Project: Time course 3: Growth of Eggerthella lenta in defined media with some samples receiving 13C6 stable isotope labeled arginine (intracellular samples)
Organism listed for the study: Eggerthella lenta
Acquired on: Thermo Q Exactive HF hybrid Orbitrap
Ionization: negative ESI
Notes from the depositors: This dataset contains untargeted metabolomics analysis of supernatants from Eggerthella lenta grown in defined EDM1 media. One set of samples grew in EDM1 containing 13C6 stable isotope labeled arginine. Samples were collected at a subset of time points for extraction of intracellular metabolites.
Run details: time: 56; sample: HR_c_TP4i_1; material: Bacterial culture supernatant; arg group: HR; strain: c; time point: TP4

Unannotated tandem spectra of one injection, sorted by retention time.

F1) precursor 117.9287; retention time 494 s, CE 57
strong (>30%): 72.0092 74.0248
medium (5-30%): 100.9261 117.9287
weak (<5%): 86.1206

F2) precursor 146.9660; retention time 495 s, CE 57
strong (>30%): 61.9883
weak (<5%): 102.9489 117.9187 123.9465

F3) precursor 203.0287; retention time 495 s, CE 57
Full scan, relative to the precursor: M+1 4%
strong (>30%): 61.9883
medium (5-30%): 99.9259 115.9206 118.0511 159.0026 203.0288
weak (<5%): 72.0093 74.0249 116.9286 117.9286

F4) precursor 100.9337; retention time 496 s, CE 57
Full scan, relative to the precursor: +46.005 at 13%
strong (>30%): 99.9258
weak (<5%): 99.9034 100.9258 100.9335 100.9461

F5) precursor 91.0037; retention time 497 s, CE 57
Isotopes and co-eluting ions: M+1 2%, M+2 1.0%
strong (>30%): 51.8048 75.5085 84.3248 85.7856

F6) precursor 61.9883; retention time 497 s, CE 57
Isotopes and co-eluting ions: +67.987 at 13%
strong (>30%): 61.9883

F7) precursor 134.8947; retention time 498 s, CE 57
strong (>30%): 134.8947
medium (5-30%): 99.9259
weak (<5%): 54.9547 70.9702

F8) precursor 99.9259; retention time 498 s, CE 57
strong (>30%): 99.9259
weak (<5%): 51.9330 88.0836

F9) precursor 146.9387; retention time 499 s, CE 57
strong (>30%): 61.9883
weak (<5%): 102.9490 123.9464

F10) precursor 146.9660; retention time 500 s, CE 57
strong (>30%): 61.9883
weak (<5%): 102.9489 123.9467

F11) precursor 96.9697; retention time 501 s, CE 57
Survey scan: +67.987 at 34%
strong (>30%): 78.9591
medium (5-30%): 96.9696
weak (<5%): 79.9574

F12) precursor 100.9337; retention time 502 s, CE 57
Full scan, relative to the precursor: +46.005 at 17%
strong (>30%): 99.9259
weak (<5%): 99.9042 100.9044 100.9259 100.9337 100.9462

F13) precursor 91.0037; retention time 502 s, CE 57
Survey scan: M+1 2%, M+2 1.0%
strong (>30%): 63.5974 77.4996 86.0675

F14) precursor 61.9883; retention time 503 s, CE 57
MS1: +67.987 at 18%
strong (>30%): 61.9883

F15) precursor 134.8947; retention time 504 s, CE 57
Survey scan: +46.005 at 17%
strong (>30%): 134.8947
medium (5-30%): 99.9257
weak (<5%): 69.9213 85.0958 129.0215

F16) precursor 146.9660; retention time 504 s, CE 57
strong (>30%): 61.9883
weak (<5%): 102.9488 123.9461

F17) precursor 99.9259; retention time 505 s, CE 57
strong (>30%): 99.9258
weak (<5%): 68.3093

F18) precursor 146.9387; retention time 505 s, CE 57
strong (>30%): 61.9883
weak (<5%): 102.9488 123.9464

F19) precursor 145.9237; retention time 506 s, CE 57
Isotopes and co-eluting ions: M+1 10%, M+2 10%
strong (>30%): 61.9883
medium (5-30%): 116.9209
weak (<5%): 100.9261 102.9489 123.9469

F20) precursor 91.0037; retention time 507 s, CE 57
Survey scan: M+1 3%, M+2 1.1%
strong (>30%): 54.0456

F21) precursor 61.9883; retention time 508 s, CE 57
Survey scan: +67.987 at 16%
strong (>30%): 61.9883

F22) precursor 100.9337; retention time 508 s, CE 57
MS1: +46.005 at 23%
strong (>30%): 99.9258
medium (5-30%): 100.9259
weak (<5%): 99.9054 100.9336

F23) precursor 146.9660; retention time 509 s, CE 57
strong (>30%): 61.9883
weak (<5%): 123.9469

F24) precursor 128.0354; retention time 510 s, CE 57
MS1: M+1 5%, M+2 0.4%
strong (>30%): 128.0354
weak (<5%): 71.1033

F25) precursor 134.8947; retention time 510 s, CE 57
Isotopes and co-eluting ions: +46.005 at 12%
strong (>30%): 134.8947
medium (5-30%): 99.9258
weak (<5%): 80.0149 93.8661

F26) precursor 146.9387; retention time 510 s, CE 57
strong (>30%): 61.9883
weak (<5%): 87.9250 102.9487 123.9460

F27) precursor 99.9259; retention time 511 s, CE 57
strong (>30%): 99.9259
weak (<5%): 98.3944

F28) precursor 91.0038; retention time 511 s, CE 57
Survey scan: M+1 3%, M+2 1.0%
strong (>30%): 56.1640 58.3439 61.2729 78.7211

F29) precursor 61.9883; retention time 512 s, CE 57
strong (>30%): 61.9883

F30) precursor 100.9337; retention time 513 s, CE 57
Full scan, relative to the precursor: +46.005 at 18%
strong (>30%): 99.9259
weak (<5%): 100.9259 100.9329 100.9460

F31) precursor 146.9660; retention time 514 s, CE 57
strong (>30%): 61.9883
weak (<5%): 102.9487

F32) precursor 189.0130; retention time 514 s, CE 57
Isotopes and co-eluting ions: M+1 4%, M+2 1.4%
strong (>30%): 61.9883
medium (5-30%): 100.9259 104.0354
weak (<5%): 72.0091 99.9259 101.9244 116.9208 117.9286 189.0127

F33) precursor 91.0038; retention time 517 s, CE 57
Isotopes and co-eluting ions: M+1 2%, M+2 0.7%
strong (>30%): 52.5726

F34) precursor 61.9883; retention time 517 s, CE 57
strong (>30%): 61.9883

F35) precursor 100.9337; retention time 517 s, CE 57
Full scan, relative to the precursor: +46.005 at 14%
strong (>30%): 84.9989 100.9333

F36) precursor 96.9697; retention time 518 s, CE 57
strong (>30%): 78.9591
medium (5-30%): 96.9697

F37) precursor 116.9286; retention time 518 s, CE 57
strong (>30%): 99.9259 116.9286
medium (5-30%): 73.0295
weak (<5%): 99.0088 100.9259

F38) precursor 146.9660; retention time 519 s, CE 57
strong (>30%): 61.9883
weak (<5%): 102.9490

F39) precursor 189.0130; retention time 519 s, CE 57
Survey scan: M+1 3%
strong (>30%): 61.9883
medium (5-30%): 99.9260 100.9259 104.0353
weak (<5%): 100.9535 115.9206 116.9211 160.8924 189.0132

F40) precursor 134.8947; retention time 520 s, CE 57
strong (>30%): 134.8948
medium (5-30%): 99.9259
weak (<5%): 52.2742 53.2306 89.1705

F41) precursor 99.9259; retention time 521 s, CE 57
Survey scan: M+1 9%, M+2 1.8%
strong (>30%): 99.9259
weak (<5%): 59.6193 64.4798 66.6788

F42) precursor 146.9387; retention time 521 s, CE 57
strong (>30%): 61.9883
medium (5-30%): 103.0594 129.0387
weak (<5%): 102.9489 123.9465

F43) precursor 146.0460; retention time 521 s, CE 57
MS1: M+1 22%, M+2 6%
strong (>30%): 61.9883 102.0560 128.0353
medium (5-30%): 103.0594 146.0457
weak (<5%): 102.9489 116.9207 123.9460 129.0383

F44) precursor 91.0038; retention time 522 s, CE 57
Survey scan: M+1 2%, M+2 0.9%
strong (>30%): 50.9336 64.1241 66.4732 71.1254 82.6247

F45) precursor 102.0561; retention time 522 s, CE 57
strong (>30%): 99.9257 102.0561

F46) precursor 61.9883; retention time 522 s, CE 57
strong (>30%): 61.9883

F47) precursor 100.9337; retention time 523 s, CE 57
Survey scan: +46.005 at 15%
strong (>30%): 99.9259
medium (5-30%): 100.9260
weak (<5%): 99.9023 99.9469 100.9332 100.9463 100.9604

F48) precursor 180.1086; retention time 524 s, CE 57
strong (>30%): 136.0993

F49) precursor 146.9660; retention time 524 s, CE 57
strong (>30%): 103.0594 129.0388
medium (5-30%): 61.9882 102.0559 102.9487 117.9183 123.9462
weak (<5%): 87.9253 103.9200

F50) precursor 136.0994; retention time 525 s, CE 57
strong (>30%): 136.0994
weak (<5%): 56.9959 87.0751 89.0054 118.0888 119.0725

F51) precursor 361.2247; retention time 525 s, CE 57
strong (>30%): 136.0994 180.1085

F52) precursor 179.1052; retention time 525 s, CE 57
strong (>30%): 136.0993
medium (5-30%): 135.0961

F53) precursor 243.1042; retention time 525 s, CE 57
strong (>30%): 61.9883
weak (<5%): 128.7035

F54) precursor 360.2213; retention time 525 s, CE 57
strong (>30%): 136.0993 179.1052 180.1085
medium (5-30%): 135.0960
weak (<5%): 217.8238

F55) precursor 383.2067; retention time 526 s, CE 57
strong (>30%): 136.0994 180.1086
weak (<5%): 339.1982 383.2071

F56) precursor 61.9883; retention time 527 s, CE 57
strong (>30%): 61.9883

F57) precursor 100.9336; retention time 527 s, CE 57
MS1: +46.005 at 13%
strong (>30%): 53.0062 59.0665

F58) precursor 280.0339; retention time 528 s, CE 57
strong (>30%): 115.9208
medium (5-30%): 99.9258 217.0301 263.0079
weak (<5%): 88.0456 115.9448 188.0011 249.0197

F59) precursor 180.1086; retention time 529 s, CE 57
strong (>30%): 136.0994

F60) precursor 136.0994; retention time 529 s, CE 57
strong (>30%): 136.0994
weak (<5%): 51.6191 67.3931 93.8156 95.3438 112.2150 113.8889

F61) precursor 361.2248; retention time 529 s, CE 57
strong (>30%): 136.0993 180.1085

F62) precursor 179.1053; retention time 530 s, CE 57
strong (>30%): 136.0994
medium (5-30%): 135.0961

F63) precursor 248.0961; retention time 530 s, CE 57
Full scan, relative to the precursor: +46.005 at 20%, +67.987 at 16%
strong (>30%): 136.0994 180.1086
weak (<5%): 61.9881 99.9257 115.9201 204.0870

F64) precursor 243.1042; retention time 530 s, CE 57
strong (>30%): 61.9883
weak (<5%): 59.0796 60.9612 65.0042 131.0816

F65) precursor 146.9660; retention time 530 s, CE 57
strong (>30%): 61.9883
medium (5-30%): 87.9254 102.9486 123.9462
weak (<5%): 109.9369

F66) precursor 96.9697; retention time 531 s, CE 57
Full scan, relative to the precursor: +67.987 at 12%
strong (>30%): 78.9591
medium (5-30%): 96.9698
weak (<5%): 79.9572

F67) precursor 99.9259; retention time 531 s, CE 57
strong (>30%): 99.9258
weak (<5%): 53.4989 58.9574 60.3096 61.4927 74.4840 85.3582

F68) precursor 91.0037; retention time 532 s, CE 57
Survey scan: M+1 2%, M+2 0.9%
strong (>30%): 91.0299

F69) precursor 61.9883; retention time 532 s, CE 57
strong (>30%): 61.9883

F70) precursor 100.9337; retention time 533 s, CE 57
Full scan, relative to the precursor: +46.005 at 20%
strong (>30%): 99.9259
medium (5-30%): 100.9259
weak (<5%): 99.9056 99.9495 100.9335 100.9610

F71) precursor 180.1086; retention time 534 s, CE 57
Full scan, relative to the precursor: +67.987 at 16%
strong (>30%): 136.0994
weak (<5%): 180.1086

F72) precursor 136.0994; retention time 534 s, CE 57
strong (>30%): 136.0995
medium (5-30%): 84.2151 99.9257
weak (<5%): 74.5145

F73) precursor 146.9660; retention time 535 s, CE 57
strong (>30%): 61.9883

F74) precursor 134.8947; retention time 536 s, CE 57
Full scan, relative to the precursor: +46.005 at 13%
strong (>30%): 134.8948
medium (5-30%): 99.9259
weak (<5%): 75.0086 83.9865 94.1158 104.9129
